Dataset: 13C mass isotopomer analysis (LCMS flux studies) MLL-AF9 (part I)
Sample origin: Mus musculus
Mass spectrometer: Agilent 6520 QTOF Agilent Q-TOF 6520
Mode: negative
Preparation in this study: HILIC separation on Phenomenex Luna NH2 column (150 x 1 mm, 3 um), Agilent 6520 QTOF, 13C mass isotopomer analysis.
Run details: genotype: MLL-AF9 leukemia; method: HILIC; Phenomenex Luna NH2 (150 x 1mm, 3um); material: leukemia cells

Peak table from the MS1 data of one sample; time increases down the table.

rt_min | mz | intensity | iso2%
16.05 | 311.170 | 1.4e3 | -
16.05 | 874.188 | 1.3e3 | -
16.05 | 116.930 | 1.3e3 | -
16.05 | 255.912 | 1.2e3 | -
16.06 | 175.946 | 3.7e3 | -
16.06 | 253.924 | 1.7e3 | -
16.08 | 372.855 | 3.9e3 | -
16.10 | 235.180 | 2.1e3 | -
16.10 | 450.837 | 1.9e3 | -
16.10 | 115.076 | 1.8e3 | -
16.13 | 291.030 | 2.1e3 | -
16.16 | 832.068 | 4.1e3 | -
16.16 | 996.289 | 1.6e3 | -
16.16 | 995.681 | 1.4e3 | -
16.16 | 519.113 | 1.4e3 | -
16.18 | 991.090 | 6.0e3 | -
16.18 | 825.741 | 2.8e3 | -
16.18 | 831.906 | 2.6e3 | -
16.18 | 707.921 | 2.1e3 | -
16.18 | 708.060 | 1.8e3 | -
16.18 | 995.885 | 1.8e3 | -
16.18 | 442.134 | 1.5e3 | -
16.18 | 708.343 | 1.2e3 | -
16.20 | 374.156 | 1.6e3 | -
16.20 | 707.779 | 1.4e3 | -
16.20 | 831.734 | 1.3e3 | -
16.21 | 275.088 | 6.1e3 | -
16.23 | 360.140 | 3.7e3 | -
16.23 | 318.095 | 2.3e3 | -
16.23 | 178.842 | 1.2e3 | -
16.25 | 243.062 | 3.5e3 | -
16.25 | 112.040 | 1.7e3 | -
16.25 | 216.998 | 1.5e3 | -
16.25 | 381.037 | 1.3e3 | -
16.25 | 361.135 | 1.3e3 | -
16.26 | 679.152 | 4.5e3 | -
16.26 | 759.107 | 3.2e3 | 21
16.26 | 132.867 | 1.9e3 | -
16.26 | 190.018 | 1.3e3 | -
16.28 | 234.007 | 2.2e3 | -
16.28 | 113.034 | 1.9e3 | -
16.28 | 269.037 | 1.7e3 | -
16.28 | 146.039 | 1.3e3 | -
16.28 | 185.056 | 1.2e3 | -
16.30 | 781.089 | 1.6e3 | -
16.31 | 176.893 | 1.6e3 | -
16.33 | 194.905 | 5.6e3 | -
16.33 | 132.030 | 3.4e3 | -
16.33 | 282.029 | 1.9e3 | -
16.33 | 292.889 | 1.2e3 | -
16.35 | 460.028 | 3.5e3 | -
16.35 | 155.046 | 3.1e3 | -
16.35 | 294.883 | 2.6e3 | -
16.35 | 497.982 | 1.8e3 | -
16.35 | 579.986 | 1.7e3 | -
16.35 | 115.003 | 1.6e3 | -
16.35 | 400.008 | 1.5e3 | -
16.35 | 313.896 | 1.3e3 | -
16.35 | 332.910 | 1.3e3 | -
16.35 | 387.035 | 1.2e3 | -
16.36 | 482.006 | 4.3e3 | -
16.36 | 781.325 | 2.2e3 | -
16.36 | 441.028 | 1.8e3 | -
16.36 | 198.950 | 1.4e3 | -
16.36 | 519.991 | 1.4e3 | -
16.36 | 150.041 | 1.3e3 | -
16.38 | 725.107 | 5.0e3 | -
16.38 | 420.008 | 5.0e3 | 52
16.38 | 384.031 | 4.8e3 | -
16.38 | 482.009 | 4.6e3 | -
16.38 | 291.079 | 3.7e3 | -
16.38 | 519.996 | 1.6e3 | -
16.38 | 698.677 | 1.2e3 | -
16.38 | 747.089 | 1.2e3 | -
16.40 | 262.058 | 4.9e3 | -
16.40 | 235.179 | 1.9e3 | -
16.40 | 288.945 | 1.9e3 | -
16.40 | 435.981 | 1.9e3 | -
16.40 | 246.061 | 1.7e3 | -
16.40 | 244.046 | 1.7e3 | -
16.40 | 233.921 | 1.4e3 | -
16.40 | 246.967 | 1.4e3 | -
16.40 | 518.004 | 1.4e3 | -
16.41 | 319.077 | 4.6e3 | -
16.41 | 330.915 | 3.5e3 | -
16.41 | 233.923 | 1.7e3 | -
16.43 | 685.199 | 2.9e3 | -
16.43 | 710.288 | 1.2e3 | -
16.46 | 450.947 | 1.6e3 | -
16.51 | 371.972 | 4.9e3 | -
16.51 | 805.984 | 3.7e3 | -
16.51 | 410.083 | 2.5e3 | -
16.51 | 141.016 | 2.2e3 | -
16.51 | 369.020 | 1.8e3 | -
16.53 | 87.008 | 4.8e3 | -
16.53 | 353.003 | 3.0e3 | -
16.53 | 425.014 | 1.5e3 | -
16.53 | 196.036 | 1.2e3 | -
16.53 | 67.019 | 1.2e3 | -
16.55 | 85.029 | 5.4e3 | -
